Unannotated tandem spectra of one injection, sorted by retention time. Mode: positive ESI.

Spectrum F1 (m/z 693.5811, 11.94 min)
271.2301 [51]
405.3488 [101]
423.3599 [999]
424.3648 [402]
425.3752 [50]
691.5390 [45]

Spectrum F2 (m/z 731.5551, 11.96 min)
205.1935 [58]
207.1785 [57]
209.1567 [59]
217.1937 [57]
234.1585 [126]
244.2422 [60]
247.9572 [82]
255.1378 [125]
255.1839 [74]
257.1473 [133]
272.2335 [57]
288.1431 [58]
305.2105 [55]
313.2145 [60]
319.2217 [57]
333.2129 [95]
405.3409 [95]
409.3738 [67]
423.3558 [90]
455.3283 [84]
467.2343 [67]
473.2805 [61]
477.3241 [59]
593.3821 [75]
610.3574 [62]
663.4962 [139]
677.5567 [60]
715.5634 [109]
717.5045 [99]
717.5596 [108]
719.5204 [150]
727.4792 [147]
728.4840 [252]
729.4680 [183]
729.5300 [128]
731.5552 [999]

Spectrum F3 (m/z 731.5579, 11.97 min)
189.1624 [60]
243.1774 [83]
244.0226 [148]
255.1370 [87]
256.1364 [68]
257.1539 [98]
258.1521 [101]
274.2175 [66]
292.1886 [63]
293.1657 [62]
293.1990 [90]
304.1683 [63]
309.3094 [52]
405.3525 [110]
406.3665 [54]
407.3615 [67]
440.3633 [59]
474.3286 [74]
491.3192 [65]
551.4139 [81]
576.5085 [57]
579.3536 [80]
593.3801 [79]
642.3898 [54]
663.5378 [66]
668.6312 [66]
702.5688 [54]
715.5730 [143]
716.5671 [73]
719.5123 [96]
727.4872 [128]
728.4899 [285]
728.5654 [70]
729.5782 [138]
729.7423 [62]
731.5616 [999]

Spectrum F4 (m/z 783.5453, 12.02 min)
168.0833 [80]
184.0780 [145]
195.0013 [109]
210.1840 [118]
294.1526 [89]
307.2664 [91]
337.2124 [182]
376.0720 [91]
407.3077 [98]
407.3669 [113]
412.3918 [98]
423.3625 [152]
429.2836 [87]
464.3582 [97]
509.2733 [81]
545.9280 [106]
580.3624 [115]
615.2829 [78]
706.5089 [79]
715.5568 [999]
716.5672 [206]
717.5639 [160]
718.6156 [107]
719.5261 [116]
720.5096 [145]
720.5554 [91]
720.6191 [102]
721.5148 [174]
721.5666 [91]
728.4656 [81]
741.5013 [416]
742.4974 [225]
745.5015 [82]
779.5809 [96]
780.5723 [199]
781.5917 [137]

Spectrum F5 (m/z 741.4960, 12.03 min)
187.1442 [5]
195.0031 [7]
221.1535 [6]
233.1888 [8]
239.0556 [10]
246.9950 [5]
261.1819 [6]
269.2283 [12]
285.1423 [5]
293.2254 [7]
373.2671 [5]
419.2918 [5]
424.3666 [6]
427.1858 [6]
455.2375 [6]
469.3377 [8]
577.5148 [14]
580.3888 [6]
593.3677 [9]
594.3812 [27]
595.3770 [12]
595.4620 [9]
599.5023 [19]
600.3022 [5]
600.5078 [17]
683.4022 [7]
688.3939 [5]
720.4610 [6]
720.5187 [49]
721.5234 [35]
735.3638 [7]
737.5734 [7]
738.5854 [6]
739.4742 [6]
739.5802 [13]
741.4956 [999]

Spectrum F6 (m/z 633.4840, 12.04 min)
186.1859 [40]
191.0166 [71]
208.1301 [30]
222.2344 [57]
224.1998 [60]
225.1084 [729]
226.1141 [113]
226.1543 [37]
259.1324 [49]
265.2263 [66]
317.2118 [52]
331.1407 [37]
355.0718 [35]
357.0675 [37]
373.0445 [39]
530.4476 [60]
542.5334 [42]
561.5186 [40]
630.5092 [61]
631.4718 [68]
631.5247 [40]
631.5643 [55]
631.5989 [49]
633.4837 [999]

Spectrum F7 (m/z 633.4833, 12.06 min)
166.9924 [56]
225.1083 [936]
226.1108 [203]
229.1966 [39]
241.1755 [68]
247.1332 [70]
274.2399 [52]
377.3203 [42]
380.3360 [51]
401.2120 [38]
501.4803 [41]
595.4706 [49]
633.4844 [999]

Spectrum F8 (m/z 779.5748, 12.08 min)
184.0729 [304]
185.0780 [79]
259.1641 [104]
299.0662 [85]
300.0587 [72]
337.2134 [999]
338.2138 [160]
355.0706 [88]
405.3584 [64]
423.3786 [74]
563.3799 [83]
579.3529 [103]
580.3704 [121]
593.3748 [225]
594.3687 [80]
680.4630 [69]
699.4875 [78]
717.5823 [200]
718.5819 [152]
718.6525 [73]
719.5112 [798]
720.5227 [286]
721.5281 [93]
741.4425 [65]
741.5131 [169]
742.5481 [64]
747.5416 [71]
761.5713 [130]
762.5742 [160]
763.5795 [84]
775.5825 [97]
776.5529 [76]
777.5560 [103]
777.5991 [179]
777.7222 [62]
779.5815 [159]

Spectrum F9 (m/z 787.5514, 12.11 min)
184.0748 [273]
185.1288 [104]
195.0033 [524]
196.0021 [120]
203.0253 [156]
236.1054 [100]
257.1292 [102]
295.2190 [130]
326.2271 [117]
349.2747 [102]
437.1999 [121]
504.2467 [168]
516.2098 [148]
563.4623 [118]
570.1070 [99]
575.5021 [216]
593.5403 [212]
605.4056 [125]
613.4807 [140]
695.5839 [107]
717.5744 [662]
718.5703 [334]
719.5681 [224]
741.4461 [130]
745.5361 [107]
753.4280 [105]
758.5872 [199]
783.5316 [210]
783.8735 [163]
784.4126 [158]
784.4843 [688]
784.8215 [129]
784.8748 [117]
785.4854 [999]
785.5685 [141]
785.6249 [279]

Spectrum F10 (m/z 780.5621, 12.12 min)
181.0464 [68]
184.0736 [823]
185.0753 [88]
194.9992 [238]
198.9737 [288]
212.0948 [79]
221.1874 [101]
295.8727 [75]
306.8848 [84]
325.2160 [93]
337.2146 [999]
338.2124 [138]
363.2502 [69]
433.3401 [74]
475.0644 [76]
551.4827 [73]
576.5034 [154]
589.5266 [78]
603.9044 [71]
604.4108 [71]
611.4659 [93]
719.5551 [305]
720.5416 [134]
723.3666 [71]
735.7380 [75]
741.4963 [324]
742.4827 [80]
747.5850 [99]
749.5836 [80]
760.4733 [70]
761.4725 [99]
761.5731 [391]
762.5617 [210]
776.5554 [69]
777.5705 [200]
778.5981 [267]

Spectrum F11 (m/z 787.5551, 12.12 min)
184.0779 [160]
195.0044 [774]
239.2379 [190]
243.1357 [170]
309.2795 [139]
326.2083 [238]
337.2736 [213]
351.2213 [169]
439.3384 [169]
487.2351 [142]
504.2455 [210]
589.5118 [203]
595.4672 [419]
599.4997 [276]
605.4308 [152]
607.4745 [220]
613.4777 [405]
717.5972 [506]
718.5961 [162]
719.5220 [253]
720.5655 [194]
720.5989 [212]
728.4867 [134]
731.4363 [134]
739.4532 [218]
739.7061 [233]
741.4344 [180]
744.6342 [159]
758.7089 [139]
783.5157 [354]
784.2153 [217]
784.4832 [999]
784.6219 [215]
784.8861 [339]
785.5001 [508]
785.5612 [324]

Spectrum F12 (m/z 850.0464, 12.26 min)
198.9430 [150]
214.9227 [99]
230.8949 [136]
243.2094 [90]
251.1950 [99]
263.0601 [114]
270.9032 [109]
290.0768 [106]
318.8771 [84]
329.2131 [88]
339.2061 [94]
361.1999 [91]
384.1151 [165]
488.0864 [122]
490.7577 [98]
533.0435 [101]
533.2122 [117]
562.6091 [92]
563.4980 [103]
594.6180 [174]
614.5995 [116]
630.6100 [98]
674.6209 [94]
675.9996 [88]
676.1185 [95]
694.0522 [91]
718.7006 [132]
735.6714 [165]
775.6364 [121]
775.7041 [90]
777.1917 [136]
807.9980 [999]
808.0590 [160]
808.9994 [431]
826.7668 [130]
841.5215 [111]

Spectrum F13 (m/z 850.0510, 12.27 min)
214.9198 [65]
240.2363 [92]
250.9423 [63]
280.9641 [55]
359.2655 [58]
369.1421 [52]
378.8109 [59]
444.0883 [107]
448.8297 [70]
464.3044 [51]
478.2350 [101]
492.6973 [68]
500.3974 [48]
520.1907 [59]
520.6395 [51]
523.4703 [61]
533.5575 [56]
536.4754 [79]
573.6081 [55]
587.1641 [54]
629.9973 [56]
681.6058 [52]
682.6490 [66]
690.7852 [61]
699.6594 [75]
700.9847 [59]
705.4161 [67]
710.2423 [69]
721.0368 [59]
749.0746 [56]
789.3489 [51]
808.0010 [999]
809.0208 [73]
809.6318 [64]
809.9907 [156]
823.8112 [56]

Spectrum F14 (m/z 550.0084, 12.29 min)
250.9396 [669]
334.8424 [540]
344.9144 [999]
359.0127 [774]
364.2388 [693]
364.8212 [580]
375.8310 [733]
376.4611 [798]
398.8016 [822]
400.9504 [604]
420.3080 [620]
421.7915 [660]
424.4672 [935]
424.7935 [725]
425.2186 [677]
433.9353 [894]
434.8425 [862]
453.9522 [588]
456.2265 [862]
464.6918 [644]
479.4534 [781]
480.4364 [854]
481.4959 [733]
483.0033 [644]
494.7356 [838]
503.9587 [540]
506.9831 [596]
507.8740 [653]
509.9797 [540]
516.6286 [660]
516.8185 [540]
519.8140 [653]
527.9830 [830]
529.1568 [870]
547.0466 [902]
547.3157 [677]

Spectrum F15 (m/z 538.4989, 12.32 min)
139.8337 [294]
188.9223 [259]
232.9275 [539]
249.1053 [276]
284.7992 [369]
309.2575 [262]
314.8551 [280]
321.9276 [379]
323.2139 [259]
325.9132 [269]
326.2330 [298]
350.2648 [383]
362.8472 [503]
370.8532 [326]
392.7578 [443]
397.2266 [259]
402.0170 [269]
404.4943 [259]
408.7357 [337]
410.9950 [294]
411.3167 [354]
418.8124 [266]
431.2322 [322]
432.1927 [290]
449.7416 [347]
450.2505 [294]
451.2328 [276]
451.4895 [999]
454.2616 [290]
459.2204 [301]
468.8884 [393]
479.4605 [347]
480.4893 [340]
483.0883 [326]
522.1583 [354]
536.2403 [273]

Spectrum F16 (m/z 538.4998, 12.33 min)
204.9663 [671]
260.8368 [485]
289.8387 [745]
290.0361 [425]
292.8749 [507]
320.8656 [679]
325.2018 [477]
330.1843 [537]
346.7878 [477]
347.1926 [574]
357.1851 [485]
370.9932 [567]
387.9864 [500]
388.9579 [760]
392.7097 [492]
394.6994 [500]
401.4187 [574]
404.2769 [745]
407.7604 [507]
425.7155 [559]
427.7134 [552]
429.1460 [462]
429.7476 [693]
430.2852 [611]
433.4861 [731]
433.7598 [544]
451.1655 [544]
461.1798 [522]
468.2665 [485]
482.3009 [626]
483.2129 [738]
483.3858 [999]
492.2260 [574]
504.5348 [775]
506.7530 [671]
527.8330 [559]

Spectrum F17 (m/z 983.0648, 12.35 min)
204.9342 [112]
232.9249 [83]
239.0943 [77]
250.9347 [114]
282.9034 [145]
323.0210 [83]
358.8929 [55]
369.2194 [112]
436.1497 [53]
449.8940 [55]
510.7716 [70]
547.1619 [65]
576.7040 [100]
623.7382 [89]
650.3215 [75]
650.9283 [125]
651.2512 [125]
656.7540 [85]
673.7182 [67]
705.6628 [101]
710.8637 [83]
761.6771 [82]
762.9734 [95]
764.0895 [87]
775.0208 [70]
782.6232 [59]
798.3809 [108]
832.2136 [97]
846.4362 [61]
868.4865 [78]
922.0107 [999]
923.0165 [429]
925.0031 [59]
941.1239 [61]
943.9818 [180]
974.0405 [150]

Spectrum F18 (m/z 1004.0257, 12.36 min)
200.1268 [94]
209.8541 [95]
211.9715 [43]
250.9367 [84]
269.8673 [52]
290.9136 [59]
319.8862 [93]
469.1577 [43]
492.8360 [58]
498.4890 [70]
565.9717 [57]
616.2824 [124]
641.5778 [50]
752.0828 [54]
772.8081 [82]
777.6280 [58]
789.9448 [55]
794.7495 [76]
800.6798 [73]
805.8560 [84]
807.7126 [68]
816.4175 [80]
819.2125 [46]
840.4626 [80]
856.7239 [81]
874.7718 [48]
922.0161 [172]
939.7997 [70]
943.9882 [999]
944.9923 [347]
945.9990 [126]
989.0197 [54]
1001.9279 [66]

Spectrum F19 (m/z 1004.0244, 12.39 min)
210.9648 [41]
214.9119 [65]
246.9496 [48]
256.8863 [54]
260.8826 [53]
262.0670 [42]
322.8678 [45]
423.3584 [40]
438.7922 [51]
510.8632 [41]
566.2297 [66]
648.8214 [53]
690.7460 [44]
705.9829 [43]
716.8475 [45]
720.4184 [58]
723.9785 [48]
726.6979 [69]
768.3577 [44]
784.3114 [61]
786.6044 [60]
790.6421 [41]
790.9859 [58]
807.9448 [43]
833.6637 [58]
922.0128 [75]
936.6093 [64]
943.9887 [999]
944.9957 [170]
946.0258 [61]
977.4667 [64]
978.0210 [88]
986.9060 [56]
996.0078 [75]

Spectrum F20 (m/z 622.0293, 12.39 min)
217.0321 [66]
230.8873 [102]
263.8295 [79]
273.0817 [75]
302.8143 [65]
304.8578 [70]
322.9660 [95]
327.9560 [101]
328.7974 [85]
333.8383 [94]
346.8775 [58]
357.7581 [72]
383.7856 [63]
413.9756 [70]
415.0114 [56]
415.7935 [79]
416.0022 [82]
434.1794 [67]
434.7927 [114]
446.7993 [62]
447.1162 [112]
449.1621 [66]
455.9809 [56]
457.0218 [119]
457.9889 [134]
480.4777 [117]
484.0588 [147]
497.8554 [165]
505.1508 [90]
516.8010 [85]
527.1628 [55]
532.0369 [132]
540.0107 [170]
595.6516 [91]
599.3837 [83]
622.0295 [999]

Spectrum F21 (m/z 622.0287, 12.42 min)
170.8628 [80]
214.9249 [83]
242.0115 [70]
271.9536 [80]
275.9749 [72]
294.8390 [83]
331.9576 [83]
354.9518 [101]
382.8574 [67]
395.8400 [79]
407.3460 [72]
416.8313 [60]
419.2592 [67]
429.1539 [90]
442.7439 [114]
451.4076 [72]
454.8536 [84]
458.0025 [82]
458.3804 [112]
461.7484 [70]
469.6985 [58]
471.7704 [72]
477.9889 [102]
478.9015 [64]
479.2625 [84]
491.9740 [73]
493.4615 [67]
494.6844 [79]
499.7642 [64]
502.8213 [63]
511.4507 [68]
519.0048 [95]
540.0082 [224]
558.0065 [150]
604.2366 [62]
622.0260 [999]

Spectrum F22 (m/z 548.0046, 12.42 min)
203.1157 [315]
232.9300 [472]
274.9171 [409]
315.0732 [320]
322.1295 [340]
325.1714 [409]
327.9593 [541]
334.7271 [325]
339.0107 [369]
343.2078 [315]
357.2168 [566]
374.4614 [379]
387.3774 [379]
393.0205 [315]
407.7996 [448]
412.7150 [453]
422.8375 [305]
426.1581 [418]
429.7269 [379]
431.2637 [384]
432.7414 [999]
432.8929 [433]
453.1808 [340]
459.4606 [423]
459.7362 [369]
460.7923 [335]
463.7383 [669]
467.6838 [379]
467.7286 [379]
471.1707 [344]
474.9102 [625]
479.8607 [344]
522.2391 [340]
523.9498 [517]
539.7375 [364]
543.9797 [497]

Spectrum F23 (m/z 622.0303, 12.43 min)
217.1989 [159]
267.9464 [52]
322.8690 [67]
327.1787 [62]
341.7765 [45]
368.0136 [62]
385.9048 [68]
391.0028 [49]
391.8731 [49]
404.8379 [55]
436.8003 [66]
439.1198 [48]
443.8238 [70]
448.3012 [83]
450.7532 [62]
454.7968 [64]
455.9819 [63]
457.9800 [64]
467.2338 [81]
468.8251 [61]
469.3052 [67]
471.1839 [143]
477.9914 [73]
485.7990 [54]
495.6982 [67]
511.7260 [62]
522.7161 [104]
532.8558 [58]
538.2455 [62]
539.7772 [46]
540.0090 [94]
540.0311 [108]
541.0275 [83]
557.2468 [46]
557.6551 [89]
622.0274 [999]

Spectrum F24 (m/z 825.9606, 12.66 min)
245.8732 [81]
342.2254 [127]
495.8605 [100]
505.7966 [199]
506.4225 [191]
540.7385 [133]
546.8383 [164]
566.8647 [110]
573.8247 [125]
598.1474 [179]
606.7478 [127]
620.3426 [166]
620.8219 [54]
629.0422 [237]
670.2935 [104]
682.6627 [85]
684.7384 [162]
694.9584 [133]
696.7337 [64]
713.6035 [108]
729.6284 [91]
737.9077 [135]
822.0283 [199]
824.0083 [162]
825.9666 [999]

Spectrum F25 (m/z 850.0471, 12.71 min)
360.0881 [42]
595.3961 [42]
633.2641 [46]
650.3228 [44]
660.7074 [50]
661.2217 [42]
675.9784 [105]
808.0007 [999]
808.1649 [46]
809.0161 [131]

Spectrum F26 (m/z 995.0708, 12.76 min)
376.8925 [68]
428.8126 [64]
572.9012 [60]
596.8481 [89]
597.8383 [71]
630.9796 [62]
649.7968 [89]
690.8151 [56]
714.8094 [66]
737.5342 [92]
762.7534 [42]
769.2590 [78]
798.7637 [49]
800.5459 [66]
810.0157 [105]
815.7900 [125]
815.9821 [40]
827.6039 [89]
849.6691 [60]
858.2404 [81]
885.7273 [71]
922.0045 [999]
922.0978 [96]
923.0091 [291]
923.3868 [58]
924.0062 [180]

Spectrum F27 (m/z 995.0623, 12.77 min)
625.7952 [94]
645.8659 [77]
652.7871 [88]
683.3792 [69]
695.1509 [50]
724.7997 [104]
808.0018 [76]
826.7874 [77]
837.9064 [116]
838.6373 [95]
848.3285 [56]
862.5551 [142]
878.6735 [97]
891.7200 [73]
904.7936 [114]
922.0022 [999]
922.1063 [142]
922.9870 [102]
923.0734 [105]

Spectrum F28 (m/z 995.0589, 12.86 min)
343.9638 [61]
468.8721 [119]
606.2496 [99]
634.8446 [74]
668.8850 [77]
669.2190 [170]
701.7940 [95]
730.8859 [104]
736.6428 [62]
777.9928 [76]
813.1598 [64]
829.7003 [78]
830.8062 [76]
836.6932 [50]
854.7591 [53]
869.0303 [65]
883.7764 [93]
922.0059 [999]
922.7949 [41]
923.0041 [76]

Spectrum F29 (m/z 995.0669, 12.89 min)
302.1513 [72]
359.3159 [118]
375.0173 [64]
404.9049 [72]
466.5168 [183]
479.9795 [98]
606.9850 [97]
607.7089 [98]
642.9433 [77]
645.9113 [107]
675.0807 [63]
677.9807 [62]
730.9238 [52]
743.5663 [65]
776.7764 [47]
790.0503 [60]
864.5327 [41]
922.0103 [999]
922.0785 [135]
922.4088 [87]
922.9823 [139]
927.5627 [43]

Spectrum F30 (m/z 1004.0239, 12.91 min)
193.0808 [61]
257.1355 [84]
301.1544 [107]
618.7829 [93]
625.8617 [100]
632.6800 [77]
656.8848 [91]
657.6960 [52]
667.1419 [65]
690.1856 [110]
705.6957 [60]
706.2935 [93]
720.9087 [67]
731.7789 [102]
740.9758 [61]
745.6539 [49]
764.7589 [60]
769.9952 [90]
791.2604 [110]
797.0090 [48]
817.4667 [48]
819.9176 [49]
848.8716 [65]
863.1188 [99]
876.6272 [113]
902.8397 [89]
937.4354 [102]
943.9909 [999]
944.9681 [131]
945.0242 [91]
945.9940 [60]
946.0681 [100]
947.0441 [84]
947.9992 [44]
1001.9932 [106]

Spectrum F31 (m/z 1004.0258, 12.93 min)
354.8751 [72]
433.4783 [95]
436.9203 [70]
453.4220 [67]
458.5456 [94]
472.9119 [110]
494.6691 [69]
522.9357 [50]
527.0988 [71]
546.8334 [92]
577.0046 [71]
593.6135 [55]
605.7263 [83]
619.1361 [51]
630.8682 [46]
678.7098 [81]
686.7281 [52]
705.9501 [96]
709.9160 [65]
740.7539 [101]
741.0674 [55]
763.8116 [69]
807.6763 [78]
816.8555 [56]
829.7763 [62]
840.7433 [56]
846.0073 [75]
855.6848 [47]
864.9646 [70]
872.9407 [72]
921.9807 [78]
922.9954 [73]
943.9962 [999]
945.0010 [53]
946.0003 [60]
946.0396 [88]

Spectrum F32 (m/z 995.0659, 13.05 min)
260.1259 [72]
418.8493 [113]
544.8577 [52]
557.7839 [74]
570.1633 [53]
682.7700 [62]
685.7383 [78]
713.5783 [68]
714.7180 [113]
716.7029 [84]
749.2452 [93]
799.7611 [80]
879.6724 [80]
922.0045 [999]
922.9980 [77]
924.0021 [121]

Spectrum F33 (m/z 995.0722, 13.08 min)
241.9957 [71]
425.0168 [154]
451.4830 [90]
461.0317 [46]
607.7337 [78]
638.8564 [103]
644.7354 [115]
644.8375 [99]
670.1003 [96]
689.9059 [70]
732.9763 [64]
738.8124 [83]
780.7859 [60]
807.7576 [85]
819.0825 [71]
821.8304 [103]
852.7889 [45]
855.7202 [70]
881.9633 [54]
882.0574 [47]
894.7290 [75]
899.7665 [70]
906.8463 [72]
921.8964 [83]
922.0052 [999]
923.0309 [104]
923.9922 [53]

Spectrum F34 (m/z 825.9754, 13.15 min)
279.0952 [120]
361.3127 [104]
578.3710 [99]
587.8887 [83]
589.7399 [178]
600.7034 [51]
604.3507 [116]
625.7144 [86]
631.8750 [83]
652.1454 [102]
657.0499 [89]
660.7515 [102]
665.0038 [115]
725.6754 [86]
824.0286 [81]
825.9642 [999]

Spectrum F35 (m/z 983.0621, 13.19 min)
423.9773 [49]
467.9229 [53]
689.6443 [44]
716.7648 [51]
882.0900 [43]
889.9441 [45]
895.6116 [42]
922.0117 [999]
923.0101 [188]
924.0375 [143]

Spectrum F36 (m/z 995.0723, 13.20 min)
303.2310 [95]
465.0160 [78]
554.8621 [140]
584.6421 [97]
593.6713 [114]
600.8314 [112]
644.6479 [42]
653.5959 [129]
654.7774 [106]
680.0061 [90]
700.6715 [76]
797.8258 [53]
800.7495 [72]
820.0500 [140]
922.0098 [999]
922.1288 [59]
923.0198 [302]
923.9993 [170]

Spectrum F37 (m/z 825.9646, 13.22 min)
281.2108 [117]
361.4164 [52]
401.6584 [133]
447.8180 [157]
470.9018 [193]
495.9612 [82]
498.3642 [153]
507.8599 [139]
528.9031 [135]
531.3469 [135]
536.7479 [107]
548.8239 [163]
550.5325 [169]
557.9372 [125]
568.9243 [74]
570.7792 [175]
572.9114 [145]
580.5974 [115]
617.7487 [169]
619.7808 [121]
628.9438 [129]
642.7087 [157]
663.1751 [100]
693.9462 [185]
714.6980 [105]
715.7929 [133]
732.1899 [76]
741.1345 [203]
760.7470 [125]
822.0124 [84]
823.1628 [78]
825.9720 [999]

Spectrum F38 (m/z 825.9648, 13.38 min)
251.1248 [63]
360.0327 [140]
430.8213 [137]
492.8761 [118]
495.9199 [155]
510.9054 [120]
554.7341 [68]
569.9302 [126]
585.9585 [164]
612.9170 [105]
676.7684 [96]
681.7928 [102]
690.9865 [78]
706.6111 [48]
793.0616 [139]
813.8190 [74]
825.9746 [999]

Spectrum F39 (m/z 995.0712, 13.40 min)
363.8174 [93]
454.8411 [86]
516.1746 [90]
517.9304 [70]
582.8110 [76]
602.9436 [102]
609.3907 [143]
638.9644 [90]
655.0227 [47]
656.5589 [101]
671.6320 [57]
689.7322 [130]
697.8003 [70]
727.7310 [58]
777.0740 [48]
804.8699 [140]
843.8971 [89]
879.7674 [80]
881.0876 [131]
919.5751 [99]
922.0066 [999]
922.4904 [42]
923.0184 [245]
923.2165 [80]
924.0275 [77]
982.0572 [102]

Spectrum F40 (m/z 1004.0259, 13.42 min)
175.0396 [197]
295.1203 [81]
384.9042 [182]
412.9660 [160]
465.3425 [147]
557.8190 [87]
572.9465 [74]
577.6923 [94]
668.0824 [118]
673.9197 [105]
681.3928 [122]
683.0266 [98]
698.8497 [96]
712.6634 [100]
729.1254 [85]
736.7337 [77]
754.6293 [92]
772.7063 [184]
814.6285 [96]
814.6739 [123]
828.6971 [109]
846.7986 [98]
883.0978 [96]
899.6069 [125]
922.0063 [160]
943.9962 [999]
944.0724 [205]
944.9998 [746]
949.7503 [162]
955.9852 [52]
981.7784 [103]

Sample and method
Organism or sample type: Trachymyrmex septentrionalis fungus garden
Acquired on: maXis
Run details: extract: dichloromethane/methanol; method: C18 reversed phase, ESI, maXis Q-TOF; material: fungus garden
Data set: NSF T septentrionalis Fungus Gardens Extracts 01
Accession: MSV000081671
